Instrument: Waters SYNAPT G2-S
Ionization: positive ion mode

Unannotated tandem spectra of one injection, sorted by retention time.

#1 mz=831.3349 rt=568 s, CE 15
(827.2264 | 999) | (825.6536 | 300) | (821.1771 | 644) | (808.6891 | 578) | (808.4249 | 307) | (807.4182 | 355) | (804.6030 | 417) | (802.0956 | 529) |
(792.1442 | 443) | (781.5718 | 448) | (777.9738 | 331) | (765.8215 | 304) | (761.0930 | 455) | (760.8950 | 355) | (743.2988 | 546) | (724.6097 | 405) |
(688.9437 | 300) | (639.9623 | 721) | (527.2905 | 323) | (132.0833 | 402) | (129.1016 | 578) | (77.0367 | 597)

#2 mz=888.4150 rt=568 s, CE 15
(886.7098 | 665) | (880.9139 | 999) | (868.5370 | 432) | (868.2455 | 622) | (868.2167 | 559) | (862.0290 | 798) | (858.8009 | 829) | (835.0183 | 751) |
(831.3260 | 671) | (815.7460 | 443) | (810.4925 | 544) | (802.6170 | 524) | (781.7135 | 665) | (769.0707 | 864) | (765.2187 | 415) | (759.7008 | 737) |
(723.6622 | 521) | (707.3276 | 559) | (694.4091 | 510) | (686.0355 | 495) | (187.1093 | 472) | (136.0739 | 446)

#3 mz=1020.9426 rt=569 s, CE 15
(1019.0386 | 999) | (1018.2140 | 518) | (1017.7227 | 289) | (1011.1365 | 256) | (1011.0844 | 281) | (1009.8025 | 368) | (1008.9084 | 313) | (1008.6906 | 444) |
(1004.2127 | 263) | (998.3549 | 226) | (990.8063 | 241) | (982.1865 | 398) | (981.0817 | 490) | (977.5875 | 559) | (969.9003 | 234) | (941.3162 | 237) |
(924.9231 | 246) | (894.6021 | 263) | (893.6644 | 380) | (856.4987 | 404) | (795.2089 | 229) | (129.1028 | 256)

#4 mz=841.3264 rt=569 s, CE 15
(841.3298 | 498) | (839.5479 | 441) | (839.1404 | 565) | (835.1746 | 999) | (829.3675 | 465) | (828.8247 | 493) | (823.7289 | 447) | (822.7715 | 405) |
(811.2332 | 380) | (810.5353 | 497) | (808.8171 | 526) | (805.0197 | 393) | (796.7046 | 413) | (786.1543 | 354) | (774.1469 | 368) | (760.6349 | 578) |
(753.5505 | 354) | (717.9236 | 453) | (129.1025 | 774) | (120.0790 | 515) | (86.0961 | 386) | (84.0811 | 380)

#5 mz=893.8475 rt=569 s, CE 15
(893.8451 | 832) | (891.8064 | 668) | (891.7062 | 924) | (891.1207 | 818) | (890.9594 | 969) | (889.7517 | 685) | (889.4565 | 835) | (886.6454 | 743) |
(883.2745 | 737) | (879.1455 | 774) | (874.7687 | 999) | (873.8927 | 785) | (871.2299 | 690) | (856.0289 | 777) | (854.9694 | 788) | (830.6456 | 763) |
(824.9986 | 722) | (799.3232 | 746) | (785.0059 | 701) | (720.6650 | 813) | (669.7434 | 729) | (663.2480 | 857)

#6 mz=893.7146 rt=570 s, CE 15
(887.3084 | 396) | (883.1507 | 342) | (881.9781 | 632) | (881.7963 | 331) | (872.0604 | 640) | (865.3371 | 515) | (860.2618 | 482) | (849.8034 | 858) |
(839.4763 | 548) | (823.7672 | 696) | (819.0549 | 338) | (808.8692 | 330) | (793.1516 | 817) | (734.6327 | 999) | (289.0792 | 368) | (194.0596 | 484) |
(117.9122 | 347) | (115.9236 | 499) | (67.9242 | 395) | (65.0223 | 380) | (62.9544 | 504) | (56.8890 | 586)

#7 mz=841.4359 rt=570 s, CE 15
(839.8494 | 468) | (838.4178 | 380) | (834.9855 | 316) | (833.0408 | 340) | (831.9432 | 331) | (830.2080 | 403) | (829.7135 | 453) | (829.2701 | 599) |
(828.2851 | 999) | (827.7851 | 348) | (823.2545 | 346) | (812.4225 | 346) | (797.3519 | 370) | (794.6064 | 290) | (774.2133 | 364) | (741.8075 | 410) |
(677.3258 | 290) | (661.2358 | 473) | (648.3401 | 382) | (604.1594 | 407) | (525.3475 | 288) | (129.1032 | 590)

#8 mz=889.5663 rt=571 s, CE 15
(885.1616 | 558) | (864.2701 | 453) | (859.9189 | 402) | (850.9760 | 498) | (846.4362 | 665) | (845.7523 | 567) | (826.2669 | 487) | (822.9115 | 999) |
(815.8149 | 494) | (810.4183 | 425) | (805.2073 | 409) | (782.2410 | 428) | (774.3212 | 361) | (756.2596 | 373) | (755.3997 | 450) | (748.8018 | 542) |
(746.6386 | 579) | (735.6533 | 476) | (724.3818 | 403) | (712.6374 | 654) | (711.9573 | 585) | (129.1021 | 535)

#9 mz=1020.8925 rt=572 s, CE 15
(1019.2512 | 999) | (1019.0367 | 649) | (1017.7847 | 387) | (1015.4045 | 510) | (1014.2717 | 376) | (990.9823 | 708) | (985.8089 | 935) | (985.4276 | 471) |
(981.3294 | 378) | (971.2962 | 524) | (959.3623 | 427) | (946.1570 | 499) | (941.9819 | 487) | (931.1977 | 436) | (926.9626 | 432) | (919.7485 | 383) |
(912.3394 | 404) | (895.9301 | 397) | (792.4106 | 531) | (766.5004 | 445) | (611.3364 | 411) | (120.0799 | 422)

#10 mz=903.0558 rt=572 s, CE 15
(894.4769 | 999) | (885.6491 | 527) | (883.7928 | 375) | (883.2900 | 649) | (871.1844 | 422) | (870.7471 | 366) | (858.7366 | 346) | (850.3751 | 772) |
(847.7338 | 334) | (811.6191 | 366) | (810.2304 | 671) | (806.6171 | 588) | (800.0297 | 386) | (782.9492 | 590) | (780.4368 | 505) | (777.5234 | 438) |
(773.8380 | 391) | (767.9519 | 662) | (701.9904 | 597) | (696.6953 | 496) | (586.6234 | 568) | (120.0806 | 446)

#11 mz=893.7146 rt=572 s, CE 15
(891.6987 | 928) | (891.6471 | 657) | (889.3932 | 532) | (889.1848 | 650) | (885.1999 | 514) | (884.8652 | 483) | (881.6600 | 502) | (879.1788 | 488) |
(872.1203 | 483) | (871.9703 | 452) | (870.8362 | 497) | (867.2988 | 452) | (865.0925 | 514) | (835.9357 | 895) | (823.6431 | 544) | (820.3848 | 502) |
(811.6874 | 850) | (797.4722 | 511) | (757.3956 | 813) | (750.6783 | 518) | (129.1020 | 999) | (86.0960 | 577)

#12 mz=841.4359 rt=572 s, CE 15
(839.1548 | 641) | (833.2673 | 509) | (831.6473 | 680) | (830.3141 | 599) | (829.9055 | 556) | (829.5248 | 583) | (827.0186 | 428) | (822.3482 | 434) |
(817.6951 | 574) | (817.0039 | 446) | (816.0086 | 486) | (796.8799 | 622) | (789.3174 | 572) | (788.9987 | 479) | (775.9219 | 999) | (752.3455 | 722) |
(665.8365 | 660) | (129.1019 | 469) | (120.0791 | 595) | (110.0715 | 504) | (86.0962 | 502) | (84.0813 | 658)

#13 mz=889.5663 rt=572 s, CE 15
(884.9742 | 412) | (882.2150 | 715) | (878.0837 | 616) | (876.9873 | 328) | (872.8432 | 398) | (869.2416 | 461) | (868.8058 | 406) | (863.6118 | 416) |
(859.3794 | 999) | (845.8544 | 463) | (832.7543 | 470) | (832.4384 | 319) | (830.4694 | 367) | (824.3270 | 723) | (822.8628 | 488) | (794.8516 | 365) |
(767.8199 | 398) | (737.6507 | 408) | (733.5621 | 433) | (728.7422 | 319) | (159.0902 | 323) | (110.0715 | 351)

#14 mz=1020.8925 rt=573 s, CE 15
(1019.3813 | 233) | (1018.9432 | 275) | (1017.1739 | 365) | (1016.1403 | 348) | (1013.8622 | 256) | (1008.9181 | 290) | (1008.6706 | 301) | (1005.6455 | 241) |
(1000.3378 | 999) | (997.9838 | 391) | (973.1985 | 337) | (968.5760 | 474) | (925.9909 | 473) | (925.9136 | 231) | (921.5323 | 316) | (915.3325 | 323) |
(907.4081 | 314) | (891.6831 | 324) | (888.1187 | 290) | (769.1257 | 660) | (762.0623 | 233) | (756.5293 | 420)

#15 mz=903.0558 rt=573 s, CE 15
(900.7477 | 384) | (885.6696 | 465) | (880.1407 | 483) | (877.2527 | 399) | (867.8868 | 582) | (855.0387 | 564) | (854.8632 | 507) | (846.2108 | 624) |
(836.8700 | 555) | (824.4310 | 999) | (804.2839 | 480) | (792.5825 | 450) | (775.8398 | 459) | (756.1067 | 411) | (749.4745 | 459) | (730.7839 | 561) |
(693.1337 | 531) | (687.2278 | 711) | (654.8120 | 504) | (136.0761 | 408) | (129.0996 | 392) | (120.0829 | 455)

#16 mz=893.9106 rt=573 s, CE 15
(892.1954 | 999) | (891.7014 | 533) | (885.2069 | 398) | (882.1057 | 366) | (882.0365 | 415) | (881.0812 | 469) | (868.6794 | 341) | (867.0816 | 512) |
(866.5267 | 322) | (855.0593 | 719) | (853.4993 | 486) | (844.3580 | 446) | (840.0132 | 472) | (834.0494 | 325) | (833.3113 | 622) | (824.9866 | 382) |
(819.8350 | 339) | (804.1723 | 344) | (800.0797 | 363) | (755.4014 | 409) | (744.3634 | 345) | (129.1008 | 514)

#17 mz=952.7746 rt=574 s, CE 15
(950.3369 | 664) | (948.3873 | 707) | (946.7446 | 999) | (942.1742 | 460) | (942.1076 | 742) | (937.9595 | 486) | (933.9863 | 758) | (933.1809 | 468) |
(930.7111 | 605) | (910.4043 | 851) | (904.7451 | 468) | (882.1798 | 560) | (867.0943 | 533) | (866.4617 | 793) | (863.8290 | 488) | (823.9393 | 521) |
(792.6716 | 533) | (792.3797 | 758) | (787.2567 | 478) | (755.0764 | 742) | (728.7567 | 488) | (711.1639 | 476)

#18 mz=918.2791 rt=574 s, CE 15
(915.7492 | 559) | (915.3679 | 379) | (908.6729 | 432) | (908.1522 | 387) | (907.4114 | 999) | (890.4038 | 449) | (887.1005 | 379) | (885.1891 | 707) |
(883.7439 | 561) | (878.4451 | 438) | (837.1682 | 491) | (814.4279 | 516) | (805.7827 | 423) | (803.6530 | 369) | (795.1603 | 414) | (793.6665 | 485) |
(779.1060 | 365) | (765.6285 | 895) | (692.9568 | 589) | (597.8994 | 650) | (247.2121 | 881) | (123.8609 | 946)

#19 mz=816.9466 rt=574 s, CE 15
(808.7728 | 401) | (802.1911 | 586) | (788.4346 | 610) | (780.9621 | 496) | (773.6315 | 511) | (751.5396 | 519) | (739.6689 | 417) | (724.3948 | 999) |
(723.9156 | 574) | (699.8444 | 743) | (697.4700 | 669) | (659.3667 | 417) | (640.3274 | 421) | (619.4020 | 582) | (556.0764 | 539) | (549.6548 | 448) |
(159.0737 | 448) | (136.0740 | 669) | (129.1022 | 736) | (120.0791 | 992) | (86.0964 | 448) | (70.0644 | 425)

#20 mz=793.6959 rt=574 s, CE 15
(791.5987 | 737) | (784.0312 | 873) | (770.0374 | 461) | (764.8863 | 554) | (760.3900 | 518) | (754.3940 | 504) | (751.9317 | 551) | (743.0818 | 468) |
(699.7222 | 913) | (689.3887 | 541) | (651.7354 | 723) | (631.4016 | 441) | (598.5212 | 620) | (575.3584 | 431) | (559.2474 | 465) | (136.0742 | 620) |
(129.1022 | 999) | (120.0833 | 450) | (112.0746 | 455) | (110.0707 | 593) | (86.0961 | 754) | (84.0442 | 528)

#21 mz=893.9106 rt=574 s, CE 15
(891.6155 | 711) | (888.6999 | 408) | (887.0221 | 621) | (886.2944 | 753) | (886.0459 | 450) | (885.9935 | 566) | (885.0564 | 523) | (883.5237 | 786) |
(880.3643 | 411) | (878.9837 | 847) | (869.9401 | 708) | (865.0283 | 411) | (856.0854 | 999) | (840.6851 | 366) | (834.8876 | 575) | (832.1954 | 506) |
(808.0804 | 423) | (791.0662 | 631) | (773.9941 | 558) | (721.0068 | 360) | (553.9229 | 528) | (163.1028 | 545)

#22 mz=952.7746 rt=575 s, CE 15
(952.7665 | 567) | (950.4265 | 658) | (949.4191 | 768) | (949.2004 | 611) | (948.4041 | 438) | (946.1976 | 453) | (946.1464 | 607) | (945.3306 | 770) |
(943.5933 | 444) | (943.0850 | 765) | (941.9261 | 503) | (937.9367 | 709) | (935.2506 | 480) | (904.6596 | 563) | (882.0734 | 565) | (868.3351 | 669) |
(859.5536 | 580) | (853.2693 | 672) | (772.9903 | 779) | (771.7543 | 999) | (108.1150 | 660) | (86.0967 | 778)

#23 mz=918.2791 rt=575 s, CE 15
(916.0927 | 430) | (915.9349 | 675) | (915.9005 | 374) | (915.7360 | 999) | (915.3148 | 432) | (911.5305 | 582) | (907.3211 | 370) | (889.6556 | 440) |
(888.9045 | 698) | (866.3627 | 412) | (856.1889 | 520) | (850.4487 | 503) | (841.4405 | 400) | (828.5526 | 363) | (825.7613 | 541) | (825.1243 | 516) |
(816.3972 | 428) | (807.8839 | 677) | (781.8761 | 563) | (715.3848 | 410) | (710.6142 | 681) | (588.6346 | 492)

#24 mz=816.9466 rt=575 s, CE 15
(815.0925 | 948) | (800.4437 | 420) | (782.8504 | 541) | (773.1313 | 481) | (771.3481 | 527) | (768.0488 | 495) | (756.1139 | 663) | (744.7981 | 490) |
(712.7023 | 654) | (701.3527 | 443) | (700.6366 | 560) | (681.0242 | 509) | (677.8947 | 999) | (667.6024 | 696) | (661.7991 | 607) | (659.3660 | 474) |
(659.3218 | 579) | (647.4112 | 556) | (624.3500 | 447) | (584.8107 | 471) | (582.6918 | 448) | (527.3428 | 486)

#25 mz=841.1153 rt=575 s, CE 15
(833.3008 | 627) | (830.4975 | 400) | (826.6119 | 892) | (822.9282 | 999) | (821.5383 | 473) | (814.7540 | 659) | (813.6669 | 344) | (809.0268 | 442) |
(804.7753 | 432) | (799.9741 | 414) | (794.5753 | 341) | (790.3234 | 506) | (780.9669 | 371) | (769.8975 | 524) | (765.0407 | 510) | (735.2303 | 337) |
(672.5570 | 364) | (483.9136 | 330) | (330.8990 | 562) | (154.9743 | 440) | (140.9334 | 384) | (129.1017 | 405)

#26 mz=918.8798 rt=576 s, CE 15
(906.5344 | 295) | (904.4960 | 343) | (901.5147 | 356) | (889.2235 | 404) | (888.5432 | 503) | (886.1021 | 284) | (880.0143 | 420) | (879.3620 | 285) |
(877.4600 | 272) | (865.6135 | 283) | (856.2121 | 390) | (846.3583 | 287) | (822.2825 | 406) | (813.3404 | 361) | (801.6341 | 400) | (786.3208 | 378) |
(783.4744 | 420) | (778.4109 | 288) | (710.8137 | 339) | (550.1142 | 296) | (241.1332 | 999) | (192.8335 | 600)

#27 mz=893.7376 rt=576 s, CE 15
(891.9239 | 809) | (888.9477 | 742) | (888.1040 | 361) | (885.6779 | 670) | (882.7336 | 443) | (879.5039 | 365) | (879.0706 | 391) | (878.3311 | 432) |
(877.2073 | 456) | (872.3695 | 481) | (859.0936 | 999) | (853.3688 | 404) | (847.6633 | 379) | (846.7607 | 384) | (844.4952 | 379) | (842.8981 | 636) |
(824.9905 | 416) | (821.3899 | 438) | (808.4462 | 437) | (797.4653 | 432) | (763.6588 | 372) | (757.9667 | 400)

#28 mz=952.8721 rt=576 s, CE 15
(951.3691 | 434) | (950.2783 | 565) | (949.0249 | 603) | (948.9891 | 556) | (947.6653 | 414) | (943.3416 | 428) | (935.3403 | 674) | (929.8867 | 422) |
(926.0300 | 398) | (913.1255 | 432) | (911.8644 | 532) | (883.0947 | 388) | (877.4727 | 999) | (870.9265 | 576) | (863.0415 | 409) | (835.6674 | 598) |
(824.4877 | 388) | (795.7050 | 679) | (774.7137 | 401) | (750.8474 | 717) | (695.9067 | 474) | (129.1029 | 442)

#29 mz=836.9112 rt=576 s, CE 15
(834.8270 | 393) | (822.5670 | 399) | (821.9406 | 494) | (818.2358 | 999) | (812.7691 | 555) | (811.6768 | 413) | (807.6762 | 424) | (786.2104 | 357) |
(777.6842 | 432) | (775.9157 | 524) | (766.4813 | 368) | (754.5033 | 424) | (748.2036 | 385) | (734.5777 | 486) | (722.1778 | 382) | (704.0621 | 795) |
(702.6918 | 472) | (697.7240 | 357) | (671.1680 | 357) | (662.6963 | 363) | (583.7047 | 449) | (120.0799 | 697)

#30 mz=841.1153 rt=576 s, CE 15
(839.1635 | 548) | (837.9688 | 435) | (834.9783 | 320) | (831.1415 | 664) | (830.0930 | 379) | (826.7668 | 336) | (824.0760 | 343) | (811.3327 | 252) |
(804.9503 | 250) | (803.2410 | 281) | (799.9199 | 455) | (792.9664 | 327) | (791.5591 | 305) | (789.3615 | 428) | (782.9641 | 286) | (767.8495 | 999) |
(758.3934 | 265) | (739.7968 | 276) | (693.3727 | 247) | (626.5386 | 363) | (154.1694 | 391) | (129.1026 | 261)
